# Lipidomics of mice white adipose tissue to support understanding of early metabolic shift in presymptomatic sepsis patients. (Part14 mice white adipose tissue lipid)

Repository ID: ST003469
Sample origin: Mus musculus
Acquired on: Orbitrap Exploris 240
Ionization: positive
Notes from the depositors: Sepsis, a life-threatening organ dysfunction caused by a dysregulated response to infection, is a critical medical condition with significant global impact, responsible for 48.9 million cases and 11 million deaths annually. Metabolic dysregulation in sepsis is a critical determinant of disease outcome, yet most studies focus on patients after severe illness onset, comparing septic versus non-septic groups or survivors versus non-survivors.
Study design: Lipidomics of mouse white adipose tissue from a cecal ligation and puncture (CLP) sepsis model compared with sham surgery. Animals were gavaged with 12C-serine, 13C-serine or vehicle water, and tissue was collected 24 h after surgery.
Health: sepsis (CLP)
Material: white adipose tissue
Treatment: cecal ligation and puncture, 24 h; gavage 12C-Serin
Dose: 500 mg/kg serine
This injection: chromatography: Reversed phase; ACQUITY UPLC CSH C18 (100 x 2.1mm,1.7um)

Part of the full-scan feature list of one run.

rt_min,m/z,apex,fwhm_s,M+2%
19.16,876.799,4.1e5,7,-
19.16,931.851,2.3e5,6,-
19.21,872.769,3.4e5,3,-
19.33,872.769,2.0e5,3,-
19.52,874.786,2.3e5,3,-
19.58,900.801,4.0e5,4,-
19.58,874.785,3.5e5,4,-
19.58,898.785,3.4e5,5,-
19.58,872.770,2.6e5,4,-
20.40,900.801,7.4e5,2,-
20.40,874.785,6.7e5,3,-
20.40,872.770,5.2e5,3,-
20.56,874.785,3.4e5,3,-
20.58,721.579,4.0e5,256,-
20.60,371.240,3.9e5,254,-
20.82,243.942,2.1e5,133,-
20.82,685.436,2.0e5,254,-
20.97,216.923,2.9e5,195,-
20.99,360.363,1.7e6,141,-
20.99,872.769,5.3e5,3,-
20.99,874.785,5.1e5,3,-
20.99,898.786,4.6e5,3,-
20.99,900.801,4.4e5,3,-
20.99,304.300,4.0e5,12,-
20.99,902.816,3.5e5,4,-
20.99,876.799,2.4e5,3,-
20.99,332.331,2.1e5,10,-
21.00,295.957,6.6e5,16,-
21.00,217.105,3.2e5,68,-
21.00,310.009,2.5e5,40,-
21.02,226.951,1.3e6,8,-
21.02,497.480,7.5e5,3,-
21.02,430.914,6.4e5,5,-
21.02,395.411,5.3e5,3,-
21.02,331.989,5.2e5,3,-
21.02,272.944,5.2e5,7,17
21.02,362.926,4.1e5,7,-
21.02,498.901,3.1e5,7,-
21.02,408.919,3.1e5,6,21
21.02,993.953,2.8e5,3,-
21.02,702.864,2.1e5,5,-
21.02,279.179,2.0e5,6,-
21.03,566.889,2.9e5,6,-
21.03,242.925,2.7e5,6,-
21.03,492.884,2.3e5,7,-
21.03,634.876,2.2e5,6,-
21.03,560.871,2.0e5,6,-
21.05,288.922,7.7e5,13,-
21.05,424.897,3.2e5,7,-
21.05,220.935,2.1e5,15,-
21.12,513.843,2.0e5,6,-
21.32,379.014,1.2e6,3,-
21.32,201.008,3.1e5,3,-
